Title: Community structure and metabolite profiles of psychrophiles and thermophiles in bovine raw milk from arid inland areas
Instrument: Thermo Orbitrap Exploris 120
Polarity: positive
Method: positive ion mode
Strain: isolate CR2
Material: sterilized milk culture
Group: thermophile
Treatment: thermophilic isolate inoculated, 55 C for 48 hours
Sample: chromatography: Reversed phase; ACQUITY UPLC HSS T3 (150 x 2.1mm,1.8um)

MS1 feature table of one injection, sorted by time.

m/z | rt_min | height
625.2552 | 4.98 | 2.7e5
207.1382 | 4.98 | 2.3e5
300.2537 | 4.98 | 2.3e5
353.2305 | 4.98 | 1.3e5
277.2166 | 4.98 | 1.0e5
385.1678 | 4.98 | 7.3e4
811.2602 | 4.98 | 1.1e5
195.1382 | 4.98 | 6.8e4
355.8062 | 4.98 | 5.9e4
846.2979 | 4.98 | 5.8e4
851.2530 | 4.99 | 6.9e4
339.1571 | 4.99 | 1.5e5
301.1074 | 5.00 | 1.2e5
467.1317 | 5.00 | 9.6e4
445.1499 | 5.00 | 9.5e4
353.1459 | 5.00 | 8.9e4
243.0767 | 5.00 | 6.9e4
323.0895 | 5.00 | 6.8e4
109.1013 | 5.00 | 5.8e4
284.2588 | 5.01 | 5.5e5
547.1217 | 5.01 | 1.9e5
268.2639 | 5.01 | 7.2e4
381.3118 | 5.01 | 1.7e5
525.1398 | 5.01 | 1.1e5
841.2707 | 5.01 | 5.8e4
144.1384 | 5.02 | 1.3e5
361.3065 | 5.02 | 6.0e4
398.3421 | 5.03 | 8.2e4
583.3977 | 5.04 | 1.2e5
376.8113 | 5.04 | 8.1e4
408.1809 | 5.04 | 7.4e4
228.2688 | 5.04 | 6.3e4
230.2117 | 5.05 | 8.9e4
428.3164 | 5.05 | 1.2e5
211.1331 | 5.05 | 7.4e4
251.1257 | 5.06 | 2.5e5
406.3531 | 5.06 | 1.0e5
362.3270 | 5.06 | 4.9e5
301.1990 | 5.06 | 6.1e4
238.1417 | 5.08 | 1.8e5
170.1178 | 5.08 | 7.9e4
214.1805 | 5.09 | 4.6e5
216.1596 | 5.09 | 2.1e5
341.1413 | 5.09 | 9.2e4
310.2381 | 5.09 | 6.4e4
399.1630 | 5.10 | 2.7e5
140.0683 | 5.10 | 2.5e5
196.0759 | 5.10 | 8.6e4
327.1419 | 5.10 | 7.7e4
190.1263 | 5.10 | 9.0e4
376.8113 | 5.10 | 6.6e4
179.1432 | 5.10 | 6.1e4
235.1308 | 5.11 | 1.3e5
213.1488 | 5.11 | 6.0e4
427.4264 | 5.11 | 6.4e4
557.1657 | 5.12 | 8.9e4
118.0863 | 5.12 | 4.8e5
195.1382 | 5.12 | 1.4e5
312.0636 | 5.12 | 1.3e5
603.2938 | 5.12 | 8.4e4
290.0815 | 5.12 | 6.2e4
495.1292 | 5.13 | 1.7e5
173.1650 | 5.13 | 6.3e4
100.5126 | 5.13 | 5.9e4
285.2904 | 5.13 | 4.4e5
291.1959 | 5.13 | 1.8e5
296.2565 | 5.13 | 1.3e5
520.3401 | 5.13 | 9.3e4
349.1989 | 5.14 | 1.9e5
327.2169 | 5.14 | 6.7e4
112.5198 | 5.14 | 6.6e4
429.1872 | 5.14 | 4.8e5
451.1692 | 5.14 | 4.0e5
299.1105 | 5.14 | 2.3e5
411.1768 | 5.14 | 1.7e5
301.2853 | 5.14 | 1.2e5
309.2064 | 5.15 | 4.5e5
337.1991 | 5.15 | 9.1e4
545.3702 | 5.15 | 7.5e4
344.2126 | 5.15 | 6.6e4
340.2826 | 5.15 | 5.6e5
248.1626 | 5.15 | 6.8e4
405.0612 | 5.15 | 6.1e4
453.0023 | 5.15 | 6.0e4
102.0339 | 5.16 | 3.8e5
334.2957 | 5.16 | 2.6e5
456.8179 | 5.16 | 7.0e4
532.3426 | 5.16 | 7.8e4
135.0442 | 5.16 | 6.1e4
266.2482 | 5.16 | 3.6e5
195.0654 | 5.16 | 3.4e5
118.0863 | 5.17 | 5.2e5
311.2221 | 5.17 | 4.5e5
406.3532 | 5.17 | 2.0e5
384.3092 | 5.17 | 1.6e5
394.2076 | 5.17 | 3.8e5
377.1812 | 5.17 | 3.2e5
293.2115 | 5.17 | 2.6e5
351.2147 | 5.17 | 2.6e5
186.2218 | 5.18 | 2.6e5
422.2389 | 5.18 | 1.2e5
205.1225 | 5.18 | 1.1e5
240.1961 | 5.18 | 8.7e4
258.2067 | 5.18 | 6.8e4
199.1807 | 5.18 | 1.1e5
560.3451 | 5.19 | 1.6e5
167.9987 | 5.19 | 9.9e4
582.3262 | 5.19 | 8.2e4
288.2626 | 5.19 | 1.9e5
224.0919 | 5.19 | 1.8e5
650.8073 | 5.19 | 7.3e4
473.3186 | 5.19 | 5.9e4
152.9950 | 5.19 | 5.7e4
288.3174 | 5.20 | 1.6e5
288.3234 | 5.20 | 1.3e5
158.9862 | 5.20 | 7.3e4
273.1677 | 5.20 | 6.7e4
316.2849 | 5.20 | 6.5e4
255.2324 | 5.20 | 6.5e4
288.2561 | 5.20 | 2.0e5
163.1119 | 5.20 | 1.3e5
289.3147 | 5.20 | 9.6e4
125.0710 | 5.20 | 6.4e4
546.2832 | 5.20 | 6.3e4
810.3342 | 5.21 | 1.2e5
112.5197 | 5.21 | 9.5e4
283.2635 | 5.21 | 6.6e4
118.0863 | 5.22 | 5.2e5
391.8355 | 5.22 | 1.7e5
132.5313 | 5.22 | 7.9e4
537.1667 | 5.22 | 6.5e4
200.2011 | 5.22 | 6.4e4
330.5005 | 5.22 | 6.4e4
569.1659 | 5.22 | 5.2e5
246.2701 | 5.22 | 9.5e4
254.2482 | 5.22 | 8.6e4
289.1796 | 5.22 | 7.5e4
261.5589 | 5.22 | 7.3e4
283.2743 | 5.22 | 5.9e4
354.2657 | 5.23 | 1.3e5
541.1710 | 5.23 | 6.7e4
195.9937 | 5.23 | 2.1e5
313.0900 | 5.23 | 1.5e5
116.0707 | 5.23 | 8.3e4
235.1326 | 5.24 | 8.6e4
100.5128 | 5.24 | 6.0e4
119.0137 | 5.24 | 2.0e5
291.1078 | 5.24 | 8.2e4
118.0862 | 5.25 | 5.7e5
297.1467 | 5.25 | 1.6e5
384.3477 | 5.25 | 9.1e4
213.1465 | 5.25 | 8.7e4
305.2883 | 5.25 | 8.6e4
324.2356 | 5.25 | 5.7e5
296.1463 | 5.25 | 3.6e5
279.1785 | 5.25 | 1.4e5
379.2957 | 5.25 | 1.1e5
102.5356 | 5.25 | 6.6e4
613.1837 | 5.25 | 6.5e4
302.2694 | 5.26 | 3.8e5
163.0754 | 5.26 | 7.5e4
180.9899 | 5.26 | 7.0e4
275.2009 | 5.26 | 1.8e5
193.1218 | 5.26 | 1.5e5
331.1906 | 5.26 | 1.3e5
235.1695 | 5.26 | 1.3e5
306.2797 | 5.26 | 1.0e5
279.0939 | 5.26 | 9.9e4
542.5083 | 5.26 | 9.4e4
354.2979 | 5.26 | 7.8e4
284.2951 | 5.26 | 7.6e4
343.2958 | 5.27 | 3.9e5
583.5584 | 5.27 | 3.0e5
200.2374 | 5.27 | 2.7e5
109.0224 | 5.27 | 1.8e5
296.6481 | 5.27 | 1.2e5
267.9855 | 5.27 | 1.1e5
699.4951 | 5.27 | 8.0e4
326.1024 | 5.27 | 1.8e5
172.1697 | 5.27 | 1.5e5
195.1382 | 5.27 | 1.4e5
245.2593 | 5.27 | 1.3e5
109.5214 | 5.27 | 1.2e5
277.2167 | 5.27 | 1.1e5
114.0166 | 5.27 | 8.6e4
546.3553 | 5.27 | 8.5e4
315.6315 | 5.27 | 8.2e4
261.1308 | 5.27 | 7.6e4
258.2427 | 5.27 | 1.4e5
104.1070 | 5.27 | 9.6e4
331.9164 | 5.27 | 9.4e4
112.5195 | 5.27 | 8.9e4
225.1318 | 5.27 | 7.1e4
261.1100 | 5.28 | 3.5e5
353.2300 | 5.28 | 3.0e5
207.1745 | 5.28 | 1.5e5
239.1491 | 5.28 | 5.9e4
275.6338 | 5.28 | 9.8e4
815.6983 | 5.28 | 6.9e4
149.0234 | 5.29 | 5.0e5
110.5219 | 5.29 | 2.4e5
540.2193 | 5.29 | 1.9e5
100.5129 | 5.29 | 1.5e5
596.3429 | 5.29 | 1.2e5
437.2877 | 5.29 | 1.1e5
562.2011 | 5.29 | 9.0e4
256.2639 | 5.29 | 4.0e5
574.3600 | 5.29 | 1.3e5
222.1126 | 5.29 | 8.4e4
247.1782 | 5.29 | 8.2e4
613.1833 | 5.29 | 7.7e4
392.2878 | 5.29 | 7.7e4
225.1963 | 5.29 | 7.3e4
573.4889 | 5.29 | 5.9e4
213.1467 | 5.30 | 1.0e5
313.0903 | 5.30 | 9.7e4
439.2234 | 5.30 | 6.4e4
210.1854 | 5.30 | 4.8e5
297.6458 | 5.31 | 1.5e5
289.2660 | 5.31 | 7.7e4
172.9776 | 5.31 | 7.1e4
164.0424 | 5.31 | 6.3e4
193.1220 | 5.31 | 1.2e5
499.3488 | 5.31 | 9.4e4
224.1071 | 5.31 | 6.6e4
605.5408 | 5.32 | 1.9e5
270.2798 | 5.32 | 1.4e5
297.1468 | 5.32 | 1.4e5
167.1068 | 5.32 | 1.3e5
267.0607 | 5.32 | 8.0e4
695.4317 | 5.32 | 6.1e4
154.9904 | 5.32 | 5.5e5
583.5585 | 5.32 | 3.8e5
273.1850 | 5.32 | 3.0e5
289.3146 | 5.32 | 2.3e5
519.3255 | 5.32 | 2.0e5
228.2017 | 5.32 | 1.6e5
213.6349 | 5.32 | 1.1e5
405.3692 | 5.32 | 9.7e4
206.1542 | 5.32 | 9.6e4
424.2316 | 5.32 | 9.1e4
184.4855 | 5.32 | 8.8e4
316.6597 | 5.32 | 8.6e4
298.1460 | 5.32 | 8.3e4
255.2322 | 5.32 | 6.9e4
350.9359 | 5.33 | 2.3e5
115.9642 | 5.33 | 1.4e5
267.6477 | 5.33 | 1.1e5
261.1308 | 5.33 | 9.9e4
158.9861 | 5.33 | 7.8e4
125.9863 | 5.33 | 7.8e4
323.4927 | 5.33 | 1.7e5
358.2284 | 5.33 | 1.7e5
222.1128 | 5.33 | 8.4e4
233.1537 | 5.33 | 8.2e4
258.2795 | 5.34 | 5.3e5
354.2982 | 5.34 | 3.6e5
108.0228 | 5.34 | 1.2e5
112.5196 | 5.34 | 1.1e5
172.9565 | 5.34 | 9.1e4
251.2003 | 5.34 | 8.6e4
324.1476 | 5.34 | 7.6e4
439.2231 | 5.34 | 6.8e4
274.0922 | 5.34 | 6.4e4
315.4309 | 5.34 | 6.2e4
313.2376 | 5.34 | 4.1e5
293.2115 | 5.34 | 2.9e5
296.6481 | 5.34 | 9.3e4
369.9339 | 5.34 | 8.9e4
207.1382 | 5.34 | 6.8e4
432.3323 | 5.34 | 6.7e4
202.1803 | 5.34 | 6.7e4
114.9715 | 5.34 | 5.8e4
109.1012 | 5.35 | 1.2e5
128.0707 | 5.35 | 5.7e4
364.1548 | 5.35 | 3.5e5
301.0305 | 5.35 | 7.2e4
147.1170 | 5.35 | 5.7e4
317.0742 | 5.36 | 4.6e5
268.1887 | 5.36 | 1.8e5
158.1540 | 5.36 | 1.3e5
200.1466 | 5.36 | 1.1e5
229.1936 | 5.36 | 1.0e5
369.5994 | 5.36 | 9.9e4
110.0085 | 5.36 | 9.0e4
596.2646 | 5.36 | 8.0e4
223.1695 | 5.36 | 7.5e4
117.9596 | 5.36 | 7.3e4
263.1628 | 5.36 | 7.3e4
447.0994 | 5.36 | 7.0e4
135.1169 | 5.36 | 6.9e4
242.2844 | 5.36 | 6.9e4
328.1209 | 5.36 | 6.2e4
229.1801 | 5.36 | 4.3e5
295.2270 | 5.36 | 2.7e5
260.0038 | 5.36 | 1.6e5
114.0166 | 5.36 | 9.6e4
376.3427 | 5.36 | 6.4e4
277.2165 | 5.37 | 1.6e5
415.1717 | 5.37 | 1.6e5
384.2746 | 5.37 | 1.4e5
210.0917 | 5.37 | 1.3e5
387.3219 | 5.37 | 1.2e5
227.1260 | 5.37 | 7.4e4
151.0755 | 5.37 | 5.7e4
480.2443 | 5.37 | 2.1e5
107.0492 | 5.37 | 1.4e5
112.5198 | 5.37 | 1.1e5
267.1956 | 5.37 | 8.8e4
183.1745 | 5.37 | 7.3e4
313.1991 | 5.37 | 6.9e4
118.5277 | 5.37 | 6.5e4
302.2693 | 5.38 | 3.6e5
273.2539 | 5.38 | 1.7e5
321.5852 | 5.38 | 1.7e5
135.0805 | 5.38 | 1.5e5
315.0868 | 5.38 | 1.1e5
469.1795 | 5.38 | 1.1e5
266.1519 | 5.38 | 9.2e4
218.0983 | 5.38 | 6.9e4
225.1486 | 5.38 | 5.9e4
216.1012 | 5.38 | 2.0e5
346.2956 | 5.38 | 6.4e4
122.0965 | 5.38 | 5.9e4
503.8873 | 5.39 | 4.3e5
362.3270 | 5.39 | 1.4e5
496.2929 | 5.39 | 6.1e4
272.2587 | 5.40 | 2.5e5
504.8905 | 5.40 | 1.0e5
528.2641 | 5.40 | 6.9e4
643.2574 | 5.40 | 6.4e4
847.4985 | 5.40 | 7.5e4
301.0756 | 5.41 | 5.2e5
254.2118 | 5.41 | 2.0e5
323.7434 | 5.41 | 8.2e4
268.2637 | 5.41 | 2.9e5
423.2281 | 5.41 | 2.8e5
262.1782 | 5.42 | 2.3e5
272.2223 | 5.42 | 1.9e5
192.1385 | 5.42 | 1.9e5
240.1962 | 5.42 | 1.4e5
195.1017 | 5.42 | 9.0e4
248.1436 | 5.42 | 5.9e4
272.2952 | 5.43 | 2.6e5
364.2675 | 5.43 | 2.3e5
390.3585 | 5.43 | 6.3e4
346.3321 | 5.43 | 2.6e5
302.6147 | 5.43 | 7.3e4
531.2582 | 5.44 | 5.0e5
463.2179 | 5.44 | 2.4e5
508.2757 | 5.44 | 1.6e5
112.5199 | 5.44 | 1.2e5
526.3032 | 5.44 | 9.2e4
480.2446 | 5.44 | 5.8e5
652.4186 | 5.44 | 9.4e4
330.3007 | 5.45 | 3.7e5
554.2350 | 5.45 | 1.7e5
576.2172 | 5.45 | 1.4e5
345.0973 | 5.45 | 6.2e4
244.1909 | 5.46 | 7.5e4
269.2115 | 5.46 | 3.5e5
251.2007 | 5.46 | 9.8e4
207.1382 | 5.46 | 8.2e4
847.7005 | 5.46 | 5.9e4
266.1732 | 5.46 | 5.7e4
181.1225 | 5.47 | 3.5e5
334.2745 | 5.47 | 1.1e5
112.5199 | 5.47 | 1.1e5
331.9165 | 5.47 | 7.8e4
310.2745 | 5.48 | 3.3e5
224.0629 | 5.48 | 8.5e4
403.2938 | 5.48 | 7.0e4
401.2962 | 5.48 | 1.1e5
334.2378 | 5.48 | 1.0e5
225.0608 | 5.48 | 7.7e4
305.1599 | 5.49 | 3.3e5
275.2008 | 5.49 | 2.7e5
367.3324 | 5.49 | 1.8e5
259.1543 | 5.49 | 1.3e5
185.0810 | 5.49 | 8.5e4
355.1367 | 5.49 | 1.2e5
407.3325 | 5.49 | 7.9e4
430.9881 | 5.49 | 7.3e4
175.1119 | 5.49 | 6.6e4
140.0683 | 5.50 | 2.8e5
298.2743 | 5.50 | 2.2e5
309.2058 | 5.50 | 3.2e5
280.2638 | 5.50 | 1.1e5
118.0863 | 5.51 | 4.7e5
391.2098 | 5.51 | 1.7e5
331.1887 | 5.51 | 1.3e5
321.1464 | 5.51 | 1.2e5
344.3164 | 5.51 | 7.1e4
406.3296 | 5.51 | 2.7e5
402.3219 | 5.51 | 2.4e5
286.3108 | 5.51 | 1.5e5
362.3270 | 5.51 | 5.8e4
386.2544 | 5.51 | 5.7e4
372.2440 | 5.52 | 1.5e5
374.2714 | 5.52 | 1.2e5
